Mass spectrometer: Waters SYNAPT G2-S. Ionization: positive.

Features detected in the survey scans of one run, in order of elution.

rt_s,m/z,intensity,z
1404,984.233,6.8e2,-
1406,1097.254,6.3e2,-
1406,466.967,4.9e2,-
1406,985.232,4.1e2,-
1406,338.041,6.0e2,-
1407,519.119,3.9e2,-
1407,876.237,3.8e2,-
1407,910.214,7.2e2,-
1407,258.271,4.5e2,-
1407,59.061,4.4e2,-
1410,836.196,7.6e2,-
1410,237.051,4.6e2,-
1412,161.045,3.7e2,-
1412,614.152,7.4e2,1
1412,538.143,8.4e2,-
1413,1172.286,7.4e2,1
1413,877.223,5.7e2,-
1413,751.199,4.5e2,-
1413,713.033,4.3e2,-
1414,1099.259,5.0e2,-
1416,362.356,4.3e2,-
1416,336.087,8.0e2,-
1417,1025.243,6.5e2,-
1417,368.410,4.0e2,-
1417,281.043,5.4e2,-
1417,497.039,8.5e2,-
1417,909.222,7.7e2,1
1417,466.964,5.3e2,-
1417,237.055,4.8e2,-
1417,340.035,4.2e2,-
1419,1131.272,4.7e2,-
1420,799.200,5.2e2,-
1420,1025.255,8.4e2,-
1420,1173.287,4.7e2,1
1422,182.186,4.4e2,-
1422,680.958,3.7e2,-
1426,710.175,4.5e2,1
1427,1172.290,6.2e2,-
1427,411.968,4.3e2,-
1427,951.237,8.2e2,-
1429,688.174,8.0e2,-
1429,1170.306,4.1e2,-
1429,538.132,3.7e2,-
1430,1099.261,4.3e2,-
1430,877.222,6.6e2,1
1430,984.228,8.0e2,-
1430,442.042,5.9e2,-
1430,910.217,5.1e2,-
1430,952.244,4.3e2,-
1431,1169.300,5.3e2,-
1431,517.967,5.2e2,-
1431,1132.271,4.7e2,-
1431,1192.036,3.6e2,-
1431,497.035,7.4e2,-
1431,836.190,5.7e2,-
1431,539.140,5.1e2,-
1431,627.960,3.8e2,-
1431,308.983,3.7e2,-
1432,253.025,4.7e2,-
1435,1057.259,4.9e2,-
1435,237.017,4.8e2,-
1435,497.039,8.4e2,-
1435,877.224,7.7e2,-
1435,523.956,4.2e2,-
1435,448.034,7.5e2,-
1435,129.034,4.4e2,-
1435,1059.243,4.7e2,-
1436,1172.285,7.7e2,-
1436,951.239,7.7e2,-
1436,1098.276,7.5e2,-
1436,836.201,7.4e2,-
1436,230.241,4.1e2,-
1436,468.962,3.9e2,-
1436,1172.293,6.0e2,-
1436,1100.270,4.0e2,-
1436,429.070,3.9e2,-
1436,242.277,7.3e2,-
1436,355.056,6.6e2,-
1436,551.608,4.4e2,-
1436,985.229,4.3e2,-
1436,497.040,8.5e2,-
1436,336.088,6.3e2,-
1436,877.234,3.8e2,-
1437,444.041,8.3e2,-
1439,1058.243,7.4e2,-
1439,448.033,5.9e2,-
1441,253.025,6.4e2,-
1443,762.177,7.0e2,-
1445,191.069,5.9e2,-
1445,521.962,5.8e2,-
1445,801.210,8.2e2,-
1445,1169.296,6.6e2,-
1446,326.366,3.8e2,-
1446,252.029,6.6e2,-
1446,258.271,6.0e2,-
1446,763.178,5.5e2,-
1446,464.966,5.4e2,-
1447,466.963,5.5e2,-
1447,689.169,4.6e2,-
1447,1132.257,6.7e2,1
1447,119.014,4.5e2,-
1447,415.021,4.1e2,-
1447,411.967,3.7e2,-
1447,1059.253,3.7e2,-
1447,237.052,5.6e2,-
1447,837.198,4.8e2,-
1447,391.039,3.8e2,-
1448,149.024,7.1e2,-
1448,497.038,6.2e2,-
1448,710.175,4.2e2,-
1449,115.020,6.6e2,-
1449,1173.275,3.7e2,1
1449,952.235,3.7e2,-
1450,802.209,4.4e2,1
1451,308.983,4.1e2,-
1451,751.199,4.8e2,-
1451,161.040,4.7e2,-
1456,1170.276,6.3e2,-
1456,237.055,5.9e2,-
1457,519.965,6.2e2,-
1457,1099.269,7.9e2,-
1457,1172.295,7.0e2,-
1458,1096.290,5.0e2,-
1458,113.004,4.1e2,-
1460,910.222,6.1e2,-
1460,1025.243,4.8e2,-
1460,362.355,4.2e2,-
1460,1171.299,6.4e2,-
1460,521.958,4.7e2,-
1461,876.212,4.7e2,-
1461,281.043,6.1e2,-
1461,517.973,3.7e2,-
1461,1173.276,3.6e2,-
1462,1132.269,5.0e2,-
1462,614.153,8.4e2,-
1462,1025.257,7.2e2,-
1462,550.609,4.6e2,-
1463,984.230,6.5e2,-
1463,877.231,4.8e2,-
1463,466.966,4.6e2,-
1463,550.604,7.2e2,-
1463,1169.299,6.4e2,-
1463,614.157,5.4e2,-
1468,237.056,4.9e2,-
1470,878.222,4.0e2,-
1471,689.170,4.5e2,-
1471,212.089,3.8e2,-
1471,539.138,3.7e2,-
1471,1170.305,3.6e2,-
1471,800.216,8.2e2,-
1471,103.020,3.7e2,-
1472,1131.277,4.3e2,-
1472,1057.241,5.8e2,-
1473,1058.240,7.4e2,-
1474,362.355,4.0e2,-
1477,801.220,4.2e2,-
1477,877.232,4.2e2,-
1478,113.004,5.3e2,-
1483,951.228,4.0e2,-
1483,517.965,4.8e2,-
1484,836.193,5.8e2,-
1486,1024.264,8.5e2,-
1488,521.960,5.8e2,-
1488,308.983,5.0e2,-
1488,835.213,3.8e2,-
1488,631.086,3.6e2,-
1489,539.145,4.0e2,-
1489,1169.292,8.4e2,-
1489,237.052,7.9e2,-
1490,984.231,7.1e2,1
1490,1057.258,6.7e2,-
1490,539.138,4.4e2,-
1490,516.520,3.9e2,-
1491,710.173,4.2e2,-
1492,1057.230,3.6e2,-
1493,877.220,6.3e2,1
1493,910.205,5.5e2,-
1493,1132.265,4.8e2,-
1493,1026.256,3.9e2,-
1493,1058.245,6.9e2,-
